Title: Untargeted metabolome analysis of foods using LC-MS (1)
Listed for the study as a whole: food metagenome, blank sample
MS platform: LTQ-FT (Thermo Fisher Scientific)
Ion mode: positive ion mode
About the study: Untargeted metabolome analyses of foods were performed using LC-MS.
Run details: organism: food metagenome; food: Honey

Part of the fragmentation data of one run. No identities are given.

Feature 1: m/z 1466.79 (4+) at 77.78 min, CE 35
**big peaks (> 30 %)** 1896.8239	1969.1023	1981.2152
**mid-size peaks (10–30 %)** 1725.3656	1774.6200	1890.4108	1931.1271	1971.1927	1972.4808	1988.3396

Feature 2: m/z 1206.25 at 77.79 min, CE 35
**big peaks (> 30 %)** 626.5893	1165.8413	1182.4019	1187.9043

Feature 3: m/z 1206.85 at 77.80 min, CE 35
**big peaks (> 30 %)** 1158.9167	1188.1859
**mid-size peaks (10–30 %)** 1070.7159
**small peaks (≤ 10 %)** 996.4165	1083.3364	1097.0446	1155.2948	1182.6066	1189.8545

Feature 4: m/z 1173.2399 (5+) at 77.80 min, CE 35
**big peaks (> 30 %)** 1958.9690	1977.7921
**mid-size peaks (10–30 %)** 1961.8396	1975.8625	1988.2424
**small peaks (≤ 10 %)** 1912.1750	1928.8168	1972.7941	1986.3073	1990.9227

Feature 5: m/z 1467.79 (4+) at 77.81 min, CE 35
**big peaks (> 30 %)** 1935.0092	1940.7777	1972.0719	1979.1144	1989.2820
**mid-size peaks (10–30 %)** 1864.1897	1980.8840	1991.3922	1992.1351
**small peaks (≤ 10 %)** 1994.5685

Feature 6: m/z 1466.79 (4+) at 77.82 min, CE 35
**big peaks (> 30 %)** 1980.1516	1983.7753
**mid-size peaks (10–30 %)** 1931.5782	1934.1432	1951.2440	1965.3900	1969.9325	1976.3523
**small peaks (≤ 10 %)** 1896.8522	1949.7723

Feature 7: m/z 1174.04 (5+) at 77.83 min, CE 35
**big peaks (> 30 %)** 1155.5582	1407.3676	1951.7766	1977.9835	1984.6790
**mid-size peaks (10–30 %)** 1126.1399	1307.6376	1889.8303	1934.1575	1939.9872

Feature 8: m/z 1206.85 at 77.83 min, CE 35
**big peaks (> 30 %)** 1188.2599
**mid-size peaks (10–30 %)** 1158.7944	1182.7068
**small peaks (≤ 10 %)** 1008.2542	1071.1301	1076.4924	1082.6448	1183.8645	1184.7844	1189.3330

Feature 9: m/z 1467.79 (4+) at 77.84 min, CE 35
**big peaks (> 30 %)** 1904.9847	1908.6241	1924.6746	1977.4338	1991.9401	1994.7064
**mid-size peaks (10–30 %)** 1953.6145	1959.6638	1987.2727	1998.3864

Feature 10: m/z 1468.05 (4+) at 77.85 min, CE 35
**big peaks (> 30 %)** 1933.3199	1935.2224	1955.5245	1982.1417	1983.9476	1987.9227	1991.8676
**mid-size peaks (10–30 %)** 1887.0621	1986.1750	1991.0563

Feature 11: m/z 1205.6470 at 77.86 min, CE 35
**big peaks (> 30 %)** 1182.0402	1188.0981
**mid-size peaks (10–30 %)** 1089.6531	1158.5684	1184.6748
**small peaks (≤ 10 %)** 1008.5614

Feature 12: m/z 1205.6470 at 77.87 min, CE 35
**big peaks (> 30 %)** 1187.9189

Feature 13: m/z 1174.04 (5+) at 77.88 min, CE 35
**big peaks (> 30 %)** 1155.5566	1991.0433	1991.8395
**mid-size peaks (10–30 %)** 1126.1613	1407.4257	1956.0338	1988.4327
**small peaks (≤ 10 %)** 1307.7058	1925.6790	1950.2150

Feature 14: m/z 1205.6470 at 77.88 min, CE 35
**big peaks (> 30 %)** 1188.3910
**mid-size peaks (10–30 %)** 1158.9720
**small peaks (≤ 10 %)** 839.8180	1036.0812	1053.9757	1064.6746	1070.5422	1076.7344	1184.9126	1189.1281

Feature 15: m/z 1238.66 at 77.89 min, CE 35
**big peaks (> 30 %)** 1190.7850
**mid-size peaks (10–30 %)** 1101.1086	1150.7467

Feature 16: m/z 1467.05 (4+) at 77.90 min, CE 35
**big peaks (> 30 %)** 1995.5129
**mid-size peaks (10–30 %)** 1954.9642	1983.4163	1985.7478	1989.0131	1991.1046
**small peaks (≤ 10 %)** 1929.4003	1969.7140	1987.1730	1998.7527

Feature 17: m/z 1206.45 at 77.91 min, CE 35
**big peaks (> 30 %)** 1008.5381	1082.5194	1158.6121	1182.4086	1184.2629	1188.1356
**mid-size peaks (10–30 %)** 1064.3812	1089.5122	1163.9498	1177.9133

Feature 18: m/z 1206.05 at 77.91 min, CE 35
**big peaks (> 30 %)** 944.6534
**mid-size peaks (10–30 %)** 861.0237

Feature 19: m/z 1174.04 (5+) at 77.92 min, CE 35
**big peaks (> 30 %)** 1155.5756	1307.7356	1407.5334	1684.7004	1893.8503	1953.9674	1959.9651	1985.4978	1989.1857	1998.0677

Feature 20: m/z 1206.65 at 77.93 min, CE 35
**big peaks (> 30 %)** 1188.0354
**mid-size peaks (10–30 %)** 1158.4523	1182.4656	1184.2975
**small peaks (≤ 10 %)** 947.8304	1014.1115	1047.5339	1064.5458	1076.2123	1189.1882

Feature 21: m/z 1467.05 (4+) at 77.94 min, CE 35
**big peaks (> 30 %)** 1908.1737	1954.2572	1970.7831	1975.7126	1983.2579
**mid-size peaks (10–30 %)** 1914.4117	1932.6334	1981.3671	1985.8586	1991.4891

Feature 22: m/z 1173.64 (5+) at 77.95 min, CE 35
**big peaks (> 30 %)** 1878.0022	1948.5038	1959.5170	1984.6194	1992.7175	1998.9391
**mid-size peaks (10–30 %)** 1613.9082	1925.1018	1941.2230	1977.8040

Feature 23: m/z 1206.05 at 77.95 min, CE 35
**big peaks (> 30 %)** 1158.4661	1183.8740	1187.7046
**mid-size peaks (10–30 %)** 1182.0470

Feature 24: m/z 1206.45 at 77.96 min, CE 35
**big peaks (> 30 %)** 1158.6013	1188.0154
**mid-size peaks (10–30 %)** 1076.3535	1146.5656	1155.1272	1169.8796	1184.3363
**small peaks (≤ 10 %)** 1002.1482	1053.2155	1058.1064

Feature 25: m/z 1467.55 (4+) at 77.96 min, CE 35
**big peaks (> 30 %)** 1912.3468	1925.3229	1953.8473	1962.6693	1986.9230
**mid-size peaks (10–30 %)** 1930.7186	1959.1810	1967.3635	1989.4763	1994.5555

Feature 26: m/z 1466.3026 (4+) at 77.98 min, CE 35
**big peaks (> 30 %)** 1776.2854	1938.0652	1977.1703	1986.1067	1995.3079	1997.6096
**mid-size peaks (10–30 %)** 1592.4093	1953.8722	1975.8220	1983.7006

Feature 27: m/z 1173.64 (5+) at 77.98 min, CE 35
**big peaks (> 30 %)** 1947.0084
**mid-size peaks (10–30 %)** 1795.5265	1898.0876	1954.8020	1975.3541	1979.3806	1991.1715	1997.6761	1999.8229
**small peaks (≤ 10 %)** 1981.6804

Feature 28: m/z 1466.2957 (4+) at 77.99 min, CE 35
**big peaks (> 30 %)** 1941.2625	1979.0223	1991.6661
**mid-size peaks (10–30 %)** 1974.6145	1998.8363
**small peaks (≤ 10 %)** 1788.3214	1951.8441	1959.2467	1981.1600	1982.8621

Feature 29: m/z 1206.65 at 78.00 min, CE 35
**big peaks (> 30 %)** 1188.0264
**mid-size peaks (10–30 %)** 1047.4963	1076.3230	1155.0876	1158.7372	1184.3186
**small peaks (≤ 10 %)** 990.4675	1020.6017	1185.0417	1189.4365

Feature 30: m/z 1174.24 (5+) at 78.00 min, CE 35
**big peaks (> 30 %)** 1126.2582	1155.6323	1407.6332	1993.0421
**mid-size peaks (10–30 %)** 1279.5812	1307.6483	1354.3602	1905.7072	1970.0227	1972.7714

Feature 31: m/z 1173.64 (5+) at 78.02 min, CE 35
**big peaks (> 30 %)** 1925.0724	1930.4117	1960.2292	1973.6417	1990.2556	1994.0419
**mid-size peaks (10–30 %)** 1855.6790	1923.7810	1951.4137	1977.7784

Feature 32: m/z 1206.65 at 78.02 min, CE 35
**big peaks (> 30 %)** 1188.1760
**mid-size peaks (10–30 %)** 1158.6328
**small peaks (≤ 10 %)** 1022.7146	1041.4629	1070.5715	1166.8027	1172.0823	1172.7450

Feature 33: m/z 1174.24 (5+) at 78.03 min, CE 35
**big peaks (> 30 %)** 1126.2507	1155.6909	1279.4536	1407.7228	1949.1417	1958.5165	1964.8992	1992.1166
**mid-size peaks (10–30 %)** 1152.0320	1905.8539

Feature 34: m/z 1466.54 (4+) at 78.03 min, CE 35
**big peaks (> 30 %)** 1838.0100	1932.5756	1950.7216	1954.9091	1970.9880	1976.0027
**mid-size peaks (10–30 %)** 1859.2616	1884.3302	1944.2078	1947.9425

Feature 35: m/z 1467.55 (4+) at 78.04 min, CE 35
**big peaks (> 30 %)** 1845.6866	1945.9596	1974.4333	1975.3884	1977.2087	1985.1057
**mid-size peaks (10–30 %)** 1941.2179	1949.2076	1965.2073	1993.8600

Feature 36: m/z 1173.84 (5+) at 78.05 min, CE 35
**big peaks (> 30 %)** 1963.8119	1984.5197	1985.3043	1996.9148	1999.8005
**mid-size peaks (10–30 %)** 1155.4497	1918.6458	1963.0862	1989.9332	1992.3278

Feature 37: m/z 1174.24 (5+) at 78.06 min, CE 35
**big peaks (> 30 %)** 1155.7935	1307.8575	1407.6107	1883.5286	1905.6493	1935.9539	1954.7175	1978.9474
**mid-size peaks (10–30 %)** 1991.0573	1998.2074

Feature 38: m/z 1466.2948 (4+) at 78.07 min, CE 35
**big peaks (> 30 %)** 1901.8419	1902.9515	1916.9257	1949.5751	1959.0319	1973.3258	1984.0538	1998.1057
**mid-size peaks (10–30 %)** 1917.6824	1979.8717

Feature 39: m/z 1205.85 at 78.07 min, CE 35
**big peaks (> 30 %)** 935.6742	1166.7513	1172.0984

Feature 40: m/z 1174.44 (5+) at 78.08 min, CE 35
**big peaks (> 30 %)** 1155.7974	1407.7430	1904.3732	1991.3654	1994.0389
**mid-size peaks (10–30 %)** 1126.4431	1307.9314	1949.9205	1984.2551	1992.1473

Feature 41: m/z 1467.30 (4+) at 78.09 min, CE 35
**big peaks (> 30 %)** 1840.9993
**mid-size peaks (10–30 %)** 1949.5048	1985.7809	1988.9930
**small peaks (≤ 10 %)** 1813.9861	1939.5525	1955.0563	1969.8956	1971.2430	1987.5350

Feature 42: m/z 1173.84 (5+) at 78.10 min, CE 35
**big peaks (> 30 %)** 1155.4817	1807.6659	1889.1879	1934.9542	1974.6697	1987.2350	1998.8075
**mid-size peaks (10–30 %)** 1407.3910	1937.5995	1951.8878

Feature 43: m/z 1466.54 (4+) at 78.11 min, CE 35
**big peaks (> 30 %)** 1858.0920	1909.3303	1924.0784	1980.2180	1984.7853	1987.2802	1994.3259
**mid-size peaks (10–30 %)** 1947.8964	1985.4994
**small peaks (≤ 10 %)** 1939.4724

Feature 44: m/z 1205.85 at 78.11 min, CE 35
**big peaks (> 30 %)** 1014.0776	1026.7086	1051.2695	1056.3947

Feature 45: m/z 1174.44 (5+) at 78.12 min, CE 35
**big peaks (> 30 %)** 1126.4075	1155.7771	1307.8812	1407.7910	1885.6473
**mid-size peaks (10–30 %)** 1150.1157	1279.5015	1354.7526	1884.9158	1997.6775

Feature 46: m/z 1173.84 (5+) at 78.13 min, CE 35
**big peaks (> 30 %)** 1999.3488
**mid-size peaks (10–30 %)** 1155.4719	1407.4279	1861.9353	1979.8666	1989.4330	1992.0773	1996.4420	1997.2708
**small peaks (≤ 10 %)** 1976.9589

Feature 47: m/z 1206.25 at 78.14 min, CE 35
**big peaks (> 30 %)** 1158.4558	1187.7869	1188.6787
**mid-size peaks (10–30 %)** 942.3143	967.6849	1108.4303	1178.3647

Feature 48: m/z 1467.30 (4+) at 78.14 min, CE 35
**big peaks (> 30 %)** 1887.2445	1897.8011	1945.4244	1952.2423	1980.4952
**mid-size peaks (10–30 %)** 1908.0750	1948.3406	1955.9921	1997.6793	1999.4418

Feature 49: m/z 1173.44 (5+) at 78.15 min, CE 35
**big peaks (> 30 %)** 1783.0706	1890.5651	1898.3591	1940.3593	1953.2262	1962.3121	1974.0211
**mid-size peaks (10–30 %)** 1933.3500	1969.2380	1997.9840

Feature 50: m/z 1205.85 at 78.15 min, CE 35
**big peaks (> 30 %)** 1033.5764	1039.4214

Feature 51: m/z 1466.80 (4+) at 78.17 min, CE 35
**big peaks (> 30 %)** 1967.2172	1971.1376	1972.1503	1991.6122
**mid-size peaks (10–30 %)** 1923.7194	1925.0194	1949.2208	1987.2938	1990.5426	1995.1443

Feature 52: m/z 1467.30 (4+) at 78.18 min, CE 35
**big peaks (> 30 %)** 1923.2063	1965.0265	1970.5314	1990.0153	1999.5028
**mid-size peaks (10–30 %)** 1936.6522	1960.6095	1965.9254	1985.0780
**small peaks (≤ 10 %)** 1867.4940

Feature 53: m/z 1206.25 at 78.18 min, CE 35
**big peaks (> 30 %)** 1027.8248	1061.6031	1075.7341	1158.3329	1184.0381	1188.3635

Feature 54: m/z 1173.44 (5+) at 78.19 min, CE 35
**big peaks (> 30 %)** 1899.3011	1990.6962
**mid-size peaks (10–30 %)** 1950.8553	1966.0551	1978.8918	1993.3934
**small peaks (≤ 10 %)** 1928.9774	1981.0471	1989.7914	1994.9025

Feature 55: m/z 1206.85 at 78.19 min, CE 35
**big peaks (> 30 %)** 1188.2063
**mid-size peaks (10–30 %)** 1158.7957	1184.6364
**small peaks (≤ 10 %)** 1008.5833	1020.5089	1076.5361	1082.7485	1089.5298	1182.4926	1188.9408

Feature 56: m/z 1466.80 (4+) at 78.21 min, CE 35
**big peaks (> 30 %)** 1898.4915	1988.0424	1991.7179	1998.0465
**mid-size peaks (10–30 %)** 1892.7849	1950.5839	1981.3308	1989.7372	1994.0697	1996.0968

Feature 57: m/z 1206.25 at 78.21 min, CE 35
**big peaks (> 30 %)** 1187.7773
**mid-size peaks (10–30 %)** 958.5084	1015.4937	1053.6589	1158.5109	1182.3655	1184.2572
**small peaks (≤ 10 %)** 819.3626	946.5275	1166.1825

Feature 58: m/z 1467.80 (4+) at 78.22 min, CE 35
**big peaks (> 30 %)** 1969.4608
**mid-size peaks (10–30 %)** 1898.7450	1967.6549	1986.8352
**small peaks (≤ 10 %)** 1947.6666	1968.5643	1977.9161	1979.8503	1989.4562	1998.0409

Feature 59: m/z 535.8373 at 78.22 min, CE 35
**big peaks (> 30 %)** 334.0360	446.4050	489.2967	493.1628	517.7931
**mid-size peaks (10–30 %)** 311.2835

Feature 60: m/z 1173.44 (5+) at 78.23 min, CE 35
**big peaks (> 30 %)** 1953.8602	1997.0022
**mid-size peaks (10–30 %)** 1948.5120	1960.7719	1971.2611	1979.3597	1980.8373	1989.9573	1999.0349
**small peaks (≤ 10 %)** 1700.9584

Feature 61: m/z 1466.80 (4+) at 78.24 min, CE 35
**big peaks (> 30 %)** 1851.0143	1944.4269	1947.3347	1968.9109	1980.6710
**mid-size peaks (10–30 %)** 1894.4037	1965.1383	1976.3368	1994.1500	1999.1277

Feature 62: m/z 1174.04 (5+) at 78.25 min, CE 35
**big peaks (> 30 %)** 1155.4751	1307.7463	1354.0597	1407.4603	1865.1672	1912.6057	1941.1047	1977.0652	1980.7303	1996.9952

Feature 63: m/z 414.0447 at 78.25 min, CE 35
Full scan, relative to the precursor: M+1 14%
**big peaks (> 30 %)** 324.1039
**mid-size peaks (10–30 %)** 309.2971	396.2362
**small peaks (≤ 10 %)** 212.8332	249.1273	271.3194	277.0952	293.9655	339.0038	354.3437

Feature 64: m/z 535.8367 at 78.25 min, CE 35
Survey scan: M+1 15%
**big peaks (> 30 %)** 343.3657	472.9192	503.0167	504.0507	517.1741
**mid-size peaks (10–30 %)** 207.2439	211.1681	237.0527	388.0729	491.4377

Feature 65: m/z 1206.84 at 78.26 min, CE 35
**big peaks (> 30 %)** 1158.7610	1188.1436
**mid-size peaks (10–30 %)** 1064.7175	1076.6870
**small peaks (≤ 10 %)** 1071.0630	1082.6562	1083.4158	1159.5769	1182.4397	1184.8099

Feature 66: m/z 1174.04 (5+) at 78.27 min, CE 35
**big peaks (> 30 %)** 1963.2767	1994.0979	1999.7917
**mid-size peaks (10–30 %)** 1155.7383	1407.5114	1911.7372	1927.9833	1939.1165	1942.1296	1968.0233

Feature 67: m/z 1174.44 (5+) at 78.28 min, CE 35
**big peaks (> 30 %)** 1126.3353	1155.7554	1407.8438	1977.6936	1982.0970
**mid-size peaks (10–30 %)** 1307.9121	1927.5334	1937.1776	1998.6151	1999.6332

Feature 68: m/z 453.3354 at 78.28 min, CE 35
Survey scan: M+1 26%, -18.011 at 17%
**big peaks (> 30 %)** 407.3118	435.4069
**mid-size peaks (10–30 %)** 245.0819	363.0955	363.9514	389.3276	395.3395	408.9511	423.1985
**small peaks (≤ 10 %)** 219.0093

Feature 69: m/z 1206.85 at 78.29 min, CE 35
**big peaks (> 30 %)** 1188.1941
**mid-size peaks (10–30 %)** 990.3584	1014.1035	1015.3168	1020.9213	1076.5765	1077.1920	1158.7799	1177.2885	1184.7079

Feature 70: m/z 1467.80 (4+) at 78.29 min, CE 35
**big peaks (> 30 %)** 1936.9314	1942.8196	1947.1649	1983.4128	1987.6781	1994.6188	1997.7018
**mid-size peaks (10–30 %)** 1906.1326	1927.5109	1969.6985

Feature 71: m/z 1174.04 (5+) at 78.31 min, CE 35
**big peaks (> 30 %)** 1126.1936	1155.4788	1307.5981	1407.4095	1795.5719	1950.5170	1977.5201	1980.6456	1986.6736	1993.7355

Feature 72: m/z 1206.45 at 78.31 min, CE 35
**big peaks (> 30 %)** 1158.5957	1187.9619
**mid-size peaks (10–30 %)** 1182.3562
**small peaks (≤ 10 %)** 866.6641	970.4355	1020.3728	1076.5642	1082.6173	1161.9663	1169.7209

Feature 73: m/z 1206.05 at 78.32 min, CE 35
**big peaks (> 30 %)** 944.4001	1184.0830	1187.8840
**mid-size peaks (10–30 %)** 1099.1583

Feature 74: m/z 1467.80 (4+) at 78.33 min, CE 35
**big peaks (> 30 %)** 1900.9742	1946.3445
**mid-size peaks (10–30 %)** 1935.2454	1968.8313	1992.4324
**small peaks (≤ 10 %)** 1940.5946	1952.5380	1989.6659	1991.4559	1995.2631

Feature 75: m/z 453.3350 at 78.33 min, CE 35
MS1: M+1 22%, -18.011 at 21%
**big peaks (> 30 %)** 407.3690	409.2518	435.4392
**mid-size peaks (10–30 %)** 363.2106	389.3383	423.3612
**small peaks (≤ 10 %)** 208.2552	215.1003	285.1491	364.0707

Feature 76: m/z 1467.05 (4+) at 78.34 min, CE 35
**big peaks (> 30 %)** 1888.2595	1966.6761	1971.1403	1994.8854
**mid-size peaks (10–30 %)** 1949.3600	1974.0797	1975.6599	1984.8297	1986.0372	1997.9940

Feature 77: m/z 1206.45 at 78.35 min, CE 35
**big peaks (> 30 %)** 1158.4385	1187.9167
**mid-size peaks (10–30 %)** 1184.4999
**small peaks (≤ 10 %)** 990.4575	1047.7599	1070.5328	1101.7217	1138.6693	1155.1536

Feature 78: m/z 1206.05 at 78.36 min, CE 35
**big peaks (> 30 %)** 1058.2051	1085.1682	1157.6252	1158.5598	1174.2319

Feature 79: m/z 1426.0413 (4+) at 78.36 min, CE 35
**big peaks (> 30 %)** 1983.7164	1994.0553	1994.7853
**mid-size peaks (10–30 %)** 1851.4310	1903.8717	1907.4679	1910.9226	1951.9669	1956.2667	1992.0297

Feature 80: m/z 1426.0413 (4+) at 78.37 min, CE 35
**big peaks (> 30 %)** 1883.5984	1959.7581	1984.4213	1997.1068	1999.4755
**mid-size peaks (10–30 %)** 1951.9910	1965.2908	1966.6373	1980.0012	1982.9923

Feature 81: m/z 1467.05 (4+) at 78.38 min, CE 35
**big peaks (> 30 %)** 1931.5387	1955.3816
**mid-size peaks (10–30 %)** 1870.1808	1913.2449	1954.0685	1967.5206
**small peaks (≤ 10 %)** 1897.8387	1904.0343	1998.4462	1999.9963

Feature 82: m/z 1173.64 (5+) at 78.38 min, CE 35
**big peaks (> 30 %)** 1957.3080
**mid-size peaks (10–30 %)** 1853.3680	1861.6249	1934.4843	1961.9329	1971.5116	1972.2460	1993.8621
**small peaks (≤ 10 %)** 1908.1365	1982.2429

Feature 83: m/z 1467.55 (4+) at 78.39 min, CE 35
**big peaks (> 30 %)** 1908.4158	1996.3112
**mid-size peaks (10–30 %)** 1860.8353	1916.6711	1927.5924	1946.2157	1971.2833	1984.0573	1984.7108	1987.8156

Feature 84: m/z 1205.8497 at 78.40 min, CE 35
**big peaks (> 30 %)** 976.6624	1058.3136	1115.8304	1144.0204	1152.1506	1181.8920	1184.2062	1187.9989	1188.9194

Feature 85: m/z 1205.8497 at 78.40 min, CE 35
**big peaks (> 30 %)** 861.4531	884.9124	1008.3179	1187.7234

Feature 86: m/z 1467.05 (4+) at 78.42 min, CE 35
**big peaks (> 30 %)** 1947.9769	1984.0861
**mid-size peaks (10–30 %)** 1937.2898	1988.7489
**small peaks (≤ 10 %)** 1909.2410	1919.4734	1936.5555	1963.5245	1985.7369	1999.7507

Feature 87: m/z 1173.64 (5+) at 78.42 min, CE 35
**big peaks (> 30 %)** 1921.6902	1938.7257	1970.2235	1984.7604	1999.4885
**mid-size peaks (10–30 %)** 1894.5846	1918.9573	1942.3556	1977.1178	1993.9052

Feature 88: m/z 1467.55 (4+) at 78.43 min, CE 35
**big peaks (> 30 %)** 1922.8512	1936.0004	1950.1788	1979.9963	1997.4871
**mid-size peaks (10–30 %)** 1892.8518	1920.6794	1988.2507	1993.9222
**small peaks (≤ 10 %)** 1984.1864

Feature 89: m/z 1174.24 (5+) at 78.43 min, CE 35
**big peaks (> 30 %)** 1155.6484	1279.4421	1307.6442	1893.4489	1916.8969	1922.6829	1945.8132	1953.5110	1964.3456
**mid-size peaks (10–30 %)** 1984.2128

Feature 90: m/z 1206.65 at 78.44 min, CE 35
**big peaks (> 30 %)** 1158.5850	1188.0640
**mid-size peaks (10–30 %)** 1014.3201	1076.6331	1082.7686	1182.3992	1184.4070
**small peaks (≤ 10 %)** 1048.4739	1138.9553	1155.3523

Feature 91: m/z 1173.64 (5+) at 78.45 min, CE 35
**big peaks (> 30 %)** 1814.0643	1935.2196	1966.6820	1973.3837	1988.6144
**mid-size peaks (10–30 %)** 1749.5930	1922.9514	1946.4901	1956.6219	1978.5680

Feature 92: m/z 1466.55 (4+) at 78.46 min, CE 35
**big peaks (> 30 %)** 1909.3964	1959.8285	1963.7999	1969.6700	1995.5243
**mid-size peaks (10–30 %)** 1914.2048	1934.4031	1974.4319	1988.5143	1992.8153

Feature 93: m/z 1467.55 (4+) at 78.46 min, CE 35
**big peaks (> 30 %)** 1852.1818	1937.7849	1943.6522	1957.0369	1976.6223	1980.3529	1981.4762
**mid-size peaks (10–30 %)** 1957.6843	1960.8837	1970.7374

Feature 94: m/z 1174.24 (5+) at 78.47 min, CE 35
**big peaks (> 30 %)** 1155.6012	1407.6614	1953.6682	1975.1967
**mid-size peaks (10–30 %)** 1126.2272	1279.5560	1307.8350	1880.8121
**small peaks (≤ 10 %)** 1354.2971	1890.3002

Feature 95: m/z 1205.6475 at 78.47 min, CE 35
**big peaks (> 30 %)** 1158.6409	1188.0557
**mid-size peaks (10–30 %)** 1182.3785	1184.4496
**small peaks (≤ 10 %)** 935.5291	971.4557	1014.1407	1076.7080	1082.6296	1179.3308

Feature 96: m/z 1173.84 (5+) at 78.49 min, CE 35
**big peaks (> 30 %)** 1849.9905	1858.5228	1906.5682	1954.1451	1983.6849
**mid-size peaks (10–30 %)** 1155.4895	1893.9700	1909.6936	1915.7092	1933.3522

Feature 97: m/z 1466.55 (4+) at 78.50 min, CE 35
**big peaks (> 30 %)** 1897.5824	1919.5321	1945.1610	1949.4669	1980.6908	1982.7604	1987.1600	1992.9246
**mid-size peaks (10–30 %)** 1973.7838	1983.6322

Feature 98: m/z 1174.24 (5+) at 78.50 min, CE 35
**big peaks (> 30 %)** 1126.2148	1155.7554	1307.6838	1407.5406	1930.4315	1933.7615	1963.4462	1986.2463	1995.7727
**mid-size peaks (10–30 %)** 1907.3571

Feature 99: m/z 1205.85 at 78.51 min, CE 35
**big peaks (> 30 %)** 933.2225	1041.4149

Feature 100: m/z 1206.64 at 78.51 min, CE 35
**big peaks (> 30 %)** 1188.0950
**mid-size peaks (10–30 %)** 1158.5898	1184.5947
**small peaks (≤ 10 %)** 982.5464	1008.0922	1047.4060	1070.4238	1076.2310	1182.0825
